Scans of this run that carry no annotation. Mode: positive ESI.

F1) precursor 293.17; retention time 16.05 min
strong (>30%): 275.0770
medium (5-30%): 265.1115 257.2010 251.1223 249.2354 248.1450 247.0655 233.0246 220.1635 219.1012
weak (<5%): 276.0182 261.2587 230.9953 229.0853

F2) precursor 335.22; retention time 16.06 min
strong (>30%): 317.0583
medium (5-30%): 318.0299 299.1663 291.2110 289.1232 281.1692 275.0614 271.0805
weak (<5%): 287.2102 259.2293 257.2249 253.1957 239.0525 134.9932

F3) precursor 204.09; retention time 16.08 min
strong (>30%): 186.0165 125.9384
medium (5-30%): 186.9781 176.0988 167.9588 162.0360 144.0353 137.9914
weak (<5%): 189.0265 162.8971 161.1257 159.8796 158.0509 148.1817

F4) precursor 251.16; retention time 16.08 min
strong (>30%): 233.0710
medium (5-30%): 223.1883 215.0346 205.0781 191.1146 187.0370 123.0568
weak (<5%): 234.0354 230.2366 219.1649 193.0990 189.1283 177.0597 128.8991

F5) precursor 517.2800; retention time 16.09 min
strong (>30%): 499.1064 481.0907
medium (5-30%): 500.0913 473.2665 472.1895 471.1823 457.1945 453.1776 390.0972 389.1583
weak (<5%): 498.2501 489.2878 459.4850 455.2534

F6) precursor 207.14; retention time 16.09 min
strong (>30%): 188.9990 165.0564 150.9375
medium (5-30%): 190.0496 179.0525 163.0450 161.0091 149.1088 147.0969 134.9537 123.0971 111.0657 94.9912
weak (<5%): 171.0203

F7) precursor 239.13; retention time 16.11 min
strong (>30%): 221.0556 162.9996
medium (5-30%): 211.1456 197.0961 193.0206 179.1371 132.9789
weak (<5%): 221.9050 203.2237 181.0550 175.1258 165.1212 160.9759 150.8902

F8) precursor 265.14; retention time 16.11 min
strong (>30%): 247.0616
medium (5-30%): 237.2274 229.2417 221.1189 219.1246 205.0656
weak (<5%): 250.1718 223.1078 209.1622 207.0800 201.1131 189.1529 187.1046 181.0956

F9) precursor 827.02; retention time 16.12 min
strong (>30%): 809.0656 807.9961
medium (5-30%): 791.5332 790.9247 790.3121 782.7709 773.2582 755.2075 754.2279 680.2915 675.5845 646.0419 485.2810 416.2096

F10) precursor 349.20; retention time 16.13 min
strong (>30%): 331.1286
medium (5-30%): 313.0987 303.1955 289.1063
weak (<5%): 332.0404 330.3651 321.1400 317.1998 307.0611 305.1110 291.0671 287.2118 284.9756 271.2028

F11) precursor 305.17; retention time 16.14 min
strong (>30%): 287.0907
medium (5-30%): 277.1916 269.0268 259.0881 245.1131 241.1219
weak (<5%): 305.1671 286.3241 273.0151 261.1234 247.2927 243.0020 217.1968 189.0666

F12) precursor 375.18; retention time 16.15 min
strong (>30%): 357.1320
medium (5-30%): 357.9664 356.1286 339.0789 331.2666 329.0930 328.1798 311.1066
weak (<5%): 315.0836 313.2615 293.2454 287.0161 275.2586 247.0371

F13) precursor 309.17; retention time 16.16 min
strong (>30%): 291.1086 182.0502
medium (5-30%): 292.0656 290.2205 281.2105 273.1981 267.1667 263.0540 249.0671 163.1282 139.0000 134.9661 121.0180
weak (<5%): 231.0844

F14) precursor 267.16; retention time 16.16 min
strong (>30%): 249.0505
medium (5-30%): 250.2828 239.1710 231.0952 225.0633 220.9713 207.1604
weak (<5%): 223.0501 219.1977 208.9458 203.0040 196.9847 189.0325 161.1073

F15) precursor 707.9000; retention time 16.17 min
strong (>30%): 689.9225 689.1086
medium (5-30%): 690.5083 672.5081 671.1910 663.2452 661.0205 654.1209 645.2209 579.0853 540.1524 525.1209 513.2009 460.2155

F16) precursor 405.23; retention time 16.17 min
strong (>30%): 387.1140
medium (5-30%): 388.0989 377.1470 369.1777 361.0005 359.1189 345.0191 341.1046 278.2292
weak (<5%): 360.0942 351.3065 327.2426 315.1779 299.1562

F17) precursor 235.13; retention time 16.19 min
strong (>30%): 217.0186 178.9736
medium (5-30%): 207.0816 199.0614 193.0538 189.1160 175.0328 161.0646
weak (<5%): 220.1548 191.1383 173.0565 151.0381 146.9906 133.0119

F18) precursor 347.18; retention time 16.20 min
strong (>30%): 329.0507
medium (5-30%): 330.0828 311.1919 301.0502 287.0686 283.1556
weak (<5%): 319.1426 305.1920 303.2552 285.0965 269.2165 264.8856 259.2691 247.0868

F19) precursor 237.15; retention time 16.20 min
strong (>30%): 219.0276
medium (5-30%): 209.0066 195.1028 193.0895 191.0768 177.1243
weak (<5%): 201.1624 194.0946 173.1031 167.0473 163.0080 151.0968 136.9728 119.0245

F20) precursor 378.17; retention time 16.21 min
strong (>30%): 360.1487 314.1793
medium (5-30%): 361.1061 359.0945 333.2366 313.1239 312.2076 121.9731
weak (<5%): 343.0526 342.2212 341.2649 332.0946 315.0970 257.0370

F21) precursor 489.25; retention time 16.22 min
strong (>30%): 471.1660
medium (5-30%): 472.0595 470.3148 453.1086 443.2624 425.3648
weak (<5%): 454.1213 446.9792 444.3285 435.3848 427.1631 389.2731 362.0193 361.0451

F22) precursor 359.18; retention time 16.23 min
strong (>30%): 341.0935
medium (5-30%): 342.0753 340.4198 323.1331 315.2833 313.1762 299.1341 295.0566
weak (<5%): 331.2248 327.2247 301.1262 271.1999 261.2564 257.0294

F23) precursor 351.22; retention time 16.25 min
strong (>30%): 333.0660
medium (5-30%): 334.1648 319.0292 315.1194 304.9716 289.1687 287.0497 273.1299
weak (<5%): 323.2487 321.0222 307.0984 306.2246 297.1024 291.1586

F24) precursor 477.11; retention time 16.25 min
strong (>30%): 458.9961 458.1055
medium (5-30%): 460.2357 441.1565 433.1956 431.1265 430.2282 413.2100 349.2833
weak (<5%): 440.0786 432.2239 423.2094 414.2364 395.3192

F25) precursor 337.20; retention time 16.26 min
strong (>30%): 319.0941
medium (5-30%): 309.2107 301.0967 291.0636 277.1331 273.1948
weak (<5%): 320.2475 304.9734 292.0691 283.0905 259.1430 245.2524 235.2611 221.1206

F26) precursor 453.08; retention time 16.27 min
strong (>30%): 435.0306 434.1847 417.0349
medium (5-30%): 416.2325 408.1959 407.1458 389.1594 289.1383
weak (<5%): 436.0745 399.1867 393.2189 391.1826 390.4094 307.1465

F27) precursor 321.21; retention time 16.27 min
strong (>30%): 303.0591
medium (5-30%): 285.1704 279.1659 275.0768 261.1620 257.1258
weak (<5%): 304.2105 293.0573 290.9164 277.0340 263.0446 247.2374 243.2061 237.1427

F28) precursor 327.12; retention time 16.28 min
strong (>30%): 309.1639 281.0504
medium (5-30%): 291.1312 267.0266 263.2075 247.0495 237.0231 235.0378 220.9903
weak (<5%): 299.2025 285.1852 283.0291 265.1965 223.0254

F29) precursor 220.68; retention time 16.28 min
strong (>30%): 203.0420 202.0222 178.9108
medium (5-30%): 200.0810 193.0497 192.0185 177.8536 177.0438 175.0083 174.0040 164.9877 163.0902 161.0292 159.1120

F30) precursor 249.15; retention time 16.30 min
strong (>30%): 231.0232
medium (5-30%): 221.1512 213.0877 207.0649 203.0050 189.1799 175.1318 161.1488
weak (<5%): 216.9048 205.1728 187.0562 185.1760 171.0075 118.8587

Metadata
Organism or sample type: Spheciospongia vesparium
Instrument: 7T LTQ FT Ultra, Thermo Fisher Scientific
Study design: Dissolved organic matter in reef seawater was profiled to test how sponge metabolism changes its composition. Seawater entering (inhalant) and exiting (exhalent) two Caribbean sponge species was compared with off reef seawater.
Sample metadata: material: seawater dissolved organic matter extract; treatment: inhalant reef water; method: reverse phase LC, positive ESI, FT-ICR; setting: near-shore hard bottom reef
Study: MetaboLights MTBLS281 - GNPS Sponge exhalent seawater contains a unique chemical profile of dissolved organic matter
Accession: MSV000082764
